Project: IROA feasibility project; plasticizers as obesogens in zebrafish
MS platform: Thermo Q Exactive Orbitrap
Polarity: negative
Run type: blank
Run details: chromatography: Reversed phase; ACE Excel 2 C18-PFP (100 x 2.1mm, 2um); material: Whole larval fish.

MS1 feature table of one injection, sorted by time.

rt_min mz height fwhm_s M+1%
1.69 158.979 5.8e4 57 -
1.70 238.877 2.1e4 5 -
1.71 89.075 1.6e5 2 -
1.71 88.902 5.6e4 2 -
1.71 98.949 2.4e4 2 -
1.71 88.899 1.4e5 3 -
1.71 322.898 4.3e4 57 -
1.71 352.931 1.8e4 2 -
1.72 88.965 1.6e5 12 -
1.72 308.930 1.9e4 2 -
1.72 440.887 1.9e4 2 -
1.73 89.011 9.8e4 2 -
1.73 330.922 1.9e4 6 -
1.74 290.934 1.9e4 2 -
1.74 226.928 1.8e4 1 -
1.75 344.880 1.9e4 6 -
1.75 88.899 1.3e5 1 -
1.75 89.074 1.3e5 1 -
1.76 87.045 6.7e4 3 -
1.77 144.945 2.1e4 4 -
1.77 219.893 2.0e4 1 -
1.77 160.918 2.0e4 4 -
1.77 131.035 4.2e4 4 -
1.77 290.948 2.6e4 27 -
1.77 199.023 2.5e4 3 -
1.77 257.993 2.3e4 3 -
1.77 185.994 2.0e4 2 -
1.77 299.859 1.9e4 2 -
1.77 196.022 6.3e4 3 -
1.77 240.012 3.0e4 3 -
1.78 222.936 2.5e4 5 -
1.78 180.999 1.8e4 2 -
1.79 176.961 3.0e4 36 -
1.80 167.021 2.9e4 2 -
1.80 536.897 1.7e4 3 -
1.80 89.075 1.7e5 2 -
1.81 298.916 2.5e4 2 -
1.83 198.894 2.2e4 2 -
1.83 301.012 7.9e4 6 -
1.84 254.999 9.5e4 5 -
1.84 330.999 1.3e5 5 -
1.84 196.746 7.4e4 2 -
1.84 436.958 6.8e4 5 -
1.84 84.009 4.6e4 28 -
1.84 100.988 8.0e4 4 -
1.84 442.976 3.3e4 3 -
1.85 420.993 7.6e4 6 -
1.85 111.009 5.7e4 4 -
1.85 411.050 4.3e4 2 -
1.85 392.970 2.5e4 3 -
1.85 287.010 1.4e5 5 -
1.85 340.953 5.2e4 3 -
1.85 529.046 4.6e4 4 -
1.85 135.012 4.0e4 3 -
1.85 311.021 4.0e4 4 -
1.85 196.756 9.1e4 3 -
1.85 416.066 6.0e4 3 -
1.85 224.036 6.0e4 4 -
1.85 222.039 5.3e4 4 -
1.85 827.255 5.0e4 4 -
1.85 449.006 3.4e4 2 -
1.85 195.034 2.8e4 2 -
1.86 89.042 1.6e5 4 -
1.86 115.022 6.2e4 3 -
1.86 296.964 5.9e4 3 -
1.86 419.074 5.0e4 3 -
1.86 403.074 4.1e4 1 -
1.86 439.049 1.6e5 3 -
1.86 631.080 8.2e4 2 -
1.86 92.007 7.1e4 93 -
1.86 637.099 6.4e4 2 -
1.86 523.030 6.1e4 3 -
1.86 439.003 4.1e4 2 -
1.86 308.013 3.8e4 3 -
1.86 653.066 3.6e4 2 -
1.86 276.980 3.4e4 4 -
1.86 455.017 7.6e4 4 -
1.86 258.967 4.8e4 4 -
1.86 256.996 3.7e4 4 -
1.86 461.032 3.2e4 2 -
1.86 161.019 2.9e4 3 -
1.86 121.029 2.9e4 1 -
1.87 330.952 4.7e4 4 -
1.87 328.992 4.3e4 5 -
1.87 236.000 2.5e4 3 -
1.87 302.974 3.5e4 1 -
1.87 355.022 3.0e4 1 -
1.87 173.971 2.6e4 2 -
1.87 414.978 1.9e5 5 -
1.87 324.982 1.6e5 5 -
1.87 241.004 8.5e4 4 -
1.87 337.011 7.1e4 4 -
1.87 152.047 4.3e4 2 -
1.87 82.971 2.7e4 4 -
1.87 302.996 2.7e4 1 -
1.87 545.011 2.6e4 2 -
1.88 197.328 1.6e5 4 -
1.88 316.998 2.7e4 4 -
1.88 88.982 1.9e5 1 -
1.88 348.980 5.1e4 5 -
